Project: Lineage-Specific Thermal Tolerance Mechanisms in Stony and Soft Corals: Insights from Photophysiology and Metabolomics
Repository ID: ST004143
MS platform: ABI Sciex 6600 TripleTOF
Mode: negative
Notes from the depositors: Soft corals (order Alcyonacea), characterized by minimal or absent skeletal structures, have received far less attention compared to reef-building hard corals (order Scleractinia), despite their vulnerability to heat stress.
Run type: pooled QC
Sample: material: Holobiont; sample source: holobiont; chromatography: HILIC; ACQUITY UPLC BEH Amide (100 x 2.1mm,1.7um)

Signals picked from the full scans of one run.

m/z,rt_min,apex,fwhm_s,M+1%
269.212,2.01,5.3e6,23,-
275.077,2.01,3.8e6,11,-
392.147,2.01,3.6e6,13,-
115.040,2.01,2.8e6,15,-
114.028,2.01,2.6e6,11,-
450.370,2.01,2.5e6,8,-
485.178,2.01,2.2e6,14,-
410.347,2.01,1.9e6,6,-
620.231,2.01,1.9e6,9,-
271.207,2.01,1.8e6,6,-
309.058,2.01,1.8e6,13,-
342.167,2.01,1.6e6,13,-
268.086,2.01,1.4e6,6,-
179.046,2.01,1.3e6,16,-
81.035,2.01,1.2e6,5,-
279.160,2.01,1.1e6,4,-
285.207,2.01,1.0e6,6,-
215.056,2.01,1.0e6,11,-
107.050,2.01,8.4e5,8,-
582.378,2.02,1.0e7,5,31
478.331,2.02,8.1e6,7,34
85.029,2.02,6.4e6,15,-
609.397,2.02,6.3e6,4,-
273.073,2.02,3.6e6,11,-
423.359,2.02,2.9e6,9,-
570.401,2.02,2.4e6,5,-
688.258,2.02,1.5e6,12,-
816.548,2.02,1.5e6,5,-
642.216,2.02,1.4e6,38,-
189.129,2.02,1.3e6,9,-
346.616,2.02,1.3e6,6,-
246.062,2.02,1.2e6,8,-
334.211,2.02,1.2e6,10,-
494.397,2.02,9.1e5,3,-
436.355,2.04,4.9e6,9,33
358.162,2.04,4.8e6,10,-
315.197,2.04,4.7e6,7,23
132.045,2.04,4.4e6,17,-
231.087,2.04,4.0e6,9,-
135.045,2.04,3.3e6,17,-
535.305,2.04,2.5e6,14,-
589.408,2.04,2.2e6,5,-
155.035,2.04,2.1e6,15,-
421.273,2.04,2.0e6,15,-
288.109,2.04,2.0e6,11,-
681.264,2.04,1.8e6,12,-
169.087,2.04,1.8e6,10,-
233.118,2.04,1.8e6,13,-
393.192,2.04,1.7e6,14,-
642.389,2.04,1.7e6,4,-
153.067,2.04,1.5e6,14,-
110.940,2.04,1.4e6,22,-
762.530,2.04,1.4e6,5,-
491.179,2.04,1.3e6,24,-
145.016,2.04,1.2e6,34,-
297.171,2.04,1.2e6,5,-
216.981,2.04,1.2e6,49,-
129.970,2.04,1.2e6,24,-
174.043,2.04,1.2e6,37,-
400.144,2.04,1.1e6,3,-
99.926,2.04,1.0e6,12,-
171.030,2.04,9.6e5,11,-
138.971,2.04,8.4e5,10,-
712.537,2.05,1.3e7,5,51
135.031,2.05,6.5e6,87,-
409.344,2.05,5.8e6,8,-
195.103,2.05,5.1e6,7,-
202.072,2.05,4.9e6,7,-
619.373,2.05,4.1e6,13,40
635.221,2.05,3.4e6,25,39
460.320,2.05,3.2e6,5,-
491.326,2.05,2.9e6,10,-
271.228,2.05,2.5e6,28,-
120.020,2.05,2.1e6,43,-
339.120,2.05,2.0e6,12,-
544.386,2.05,1.9e6,4,-
213.113,2.05,1.5e6,5,-
498.198,2.05,1.3e6,5,-
656.231,2.05,1.3e6,18,-
471.075,2.05,1.1e6,4,-
337.104,2.05,1.0e6,53,-
151.026,2.05,9.5e5,21,-
127.974,2.05,8.5e5,12,-
120.009,2.06,1.2e7,3,-
112.040,2.06,9.4e6,3,-
166.051,2.06,7.4e6,3,-
487.331,2.06,5.8e6,6,27
150.056,2.06,5.5e6,15,-
96.977,2.06,4.0e6,15,-
86.008,2.06,3.6e6,47,-
121.030,2.06,2.4e6,16,-
161.036,2.06,1.4e6,43,-
698.520,2.06,1.4e6,4,-
139.040,2.06,1.2e6,4,-
86.001,2.06,1.1e6,11,-
381.229,2.06,9.3e5,6,-
248.963,2.06,9.0e5,7,-
136.999,2.06,8.4e5,8,-
1069.556,2.07,8.9e6,17,-
200.986,2.07,8.1e6,15,-
